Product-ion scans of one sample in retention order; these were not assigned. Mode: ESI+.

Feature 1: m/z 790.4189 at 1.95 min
   ProductMz  rel_int [%]
=========================
    207.1368          100
    137.0958           47
    225.1489           37
    387.2011           34
    123.0806           31
    189.1287           28
    133.0493           26
     95.0863           24
    149.0950           24
    209.1173           18
    145.0487           17
    161.1342           16
    135.1151           14
    147.1202           14
    208.1424           14
    409.1788           14
    119.0851           13
    406.1857           11
     85.0276           11
    175.1492           10
    153.0938            9
    295.0959            9

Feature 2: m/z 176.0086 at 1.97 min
   ProductMz  rel_int [%]
=========================
     95.0087          100
     86.0029           49
    116.0059           26
    104.0136           23
    106.9995           11
     77.9884           10
    116.9994            8
    105.0098            4
    146.0030            4
     96.0063            4
    118.9454            3
    117.9001            2

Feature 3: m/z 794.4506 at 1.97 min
   ProductMz  rel_int [%]
=========================
    209.1537          100
    153.0908           41
    109.0646           26
    210.1570           21
    137.0956           18
    209.1184           14
    175.1461           12
    193.1590           11
    207.1379           10
    191.1401            8
    405.1788            7
     99.0432            7
    149.1365            7
    189.1306            6
    409.1578            6
    211.1661            5
    119.0845            5
    154.0947            5
    173.1344            5
     95.0844            4
    149.0976            4
    227.1622            4

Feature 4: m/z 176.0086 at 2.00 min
   ProductMz  rel_int [%]
=========================
     95.0082          100
     86.0018           50
    116.0052           24
    104.0127           19
     86.9926           11
    146.0127            9
    116.9948            9
    125.0079            9
     77.9884            8
     96.0092            6
    118.9934            5
     79.0215            5
    156.9848            5
     87.9907            5
     86.0529            4
    101.0938            3
    116.0910            3
     97.9964            2
     87.1167            2
    137.9269            2
    102.1370            2

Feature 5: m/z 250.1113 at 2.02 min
   ProductMz  rel_int [%]
=========================
    172.0971          100
     79.0211           65
    116.0335           54
     99.0073            6
     98.0277            4
     70.0269            4
     98.9923            3
     91.0568            3
    173.0953            2
    233.1290            2
    100.0134            2
     98.0939            2
    117.0420            2
     71.0069            2
    154.1251            2
    115.9984            2
    137.1060            2
    109.1012            1
     80.0181            1
    190.1096            1
    159.0788            1
    120.1091            1

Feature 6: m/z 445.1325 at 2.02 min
   ProductMz  rel_int [%]
=========================
    177.0548          100
    145.0267           74
    220.0855           62
    147.0434           59
    324.0771           44
    202.0754           35
    325.0828           24
    233.0808           22
    246.0671           18
    184.0656           18
    185.0720           17
    189.0994           17
    326.0815           17
    282.1253           17
    184.1017           16
    140.9860           15
    367.0708           14
    306.0656           14
    194.0696           14
    189.0691           13
     87.0437           13
    193.0243           13

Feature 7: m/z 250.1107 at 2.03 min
   ProductMz  rel_int [%]
=========================
    172.0967          100
     79.0206           80
    116.0343           44
     98.0231           16
     99.0051           14
     97.1023            5
     80.0257            4
     71.0047            4
    154.1233            4
    145.9748            3
    101.0606            3
    234.1515            3
    120.0785            2

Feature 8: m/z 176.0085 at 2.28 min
   ProductMz  rel_int [%]
=========================
     95.0105          100
     86.0019           31
    116.0053           19
    104.0141           16
     86.9943           13
     95.9980           12
     76.9991            9
    146.0067            7
    117.0098            4
    117.9957            4
    107.0006            4
     90.0346            4
     87.9950            3
     70.9799            3

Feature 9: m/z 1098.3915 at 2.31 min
   ProductMz  rel_int [%]
=========================
    325.1078          100
    361.1284           53
    307.0970           49
    343.1189           36
    326.1103           22
    308.1016           13
    279.1005           11
    297.1098            8
    362.1298            8
    239.0713            6
    344.1191            6
    269.1212            4
    280.1044            4
    149.0222            3
    195.1022            3
    560.1728            3
    380.1030            3
    261.0940            2
    560.6634            2
    251.1080            2
    298.1154            2
    327.1146            2

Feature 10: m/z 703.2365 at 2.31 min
   ProductMz  rel_int [%]
=========================
    325.1085          100
    307.0962           68
    149.0232           67
    343.1156           40
    326.1116           32
    297.1127           31
    177.0951           25
    308.1004           24
    279.1024           18
    283.0992           18
    309.1142           14
    239.0661           14
    150.0260           13
    324.1273           13
    269.1170           12
    251.1036           12
    291.1034           11
    211.0739           10
    253.1184            8
    345.1321            8
    342.2060            7
    344.1151            7

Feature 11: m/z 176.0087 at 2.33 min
   ProductMz  rel_int [%]
=========================
     95.0090          100
     86.0040           31
    104.0152           31
    116.0050           27
     86.9950            6
    106.9994            6
    137.0015            6
    146.0043            6
    116.9982            5
     78.9876            4
    125.0112            4
     76.9855            3
    154.9694            3
     95.9869            3
     77.9869            3
    105.0143            3
    107.0679            3
     99.0038            3
    109.9846            2
    107.9891            2
     79.0119            2
     86.0889            2

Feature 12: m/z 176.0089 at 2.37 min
   ProductMz  rel_int [%]
=========================
     95.0090          100
    104.0142           35
     86.0030           35
    116.0053           29
     76.9973           14
     86.9917           14
     96.0003            6
    125.0088            5
    107.0020            4
     77.9857            3
     74.0122            3
    116.9729            3
    137.0031            2
    100.9803            2
    146.0098            2
    118.0005            2
     99.0055            2
    136.9570            2
    112.8454            2
     95.1236            2
    109.1233            2
     72.9925            2

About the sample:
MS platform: Maxis II HD Bruker q-TOF
Study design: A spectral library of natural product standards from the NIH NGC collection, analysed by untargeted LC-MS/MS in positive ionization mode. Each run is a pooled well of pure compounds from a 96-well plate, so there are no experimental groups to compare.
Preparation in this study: Pooled pure compounds per plate column, analysed by LC-ESI-MS/MS on a Maxis II HD Bruker q-TOF in positive mode with one LC method.
Run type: standard
Material: (2S)-2-[(1S)-1-hydroxypentyl]-4-methoxy-2,3-dihydropyran-6-one
Project: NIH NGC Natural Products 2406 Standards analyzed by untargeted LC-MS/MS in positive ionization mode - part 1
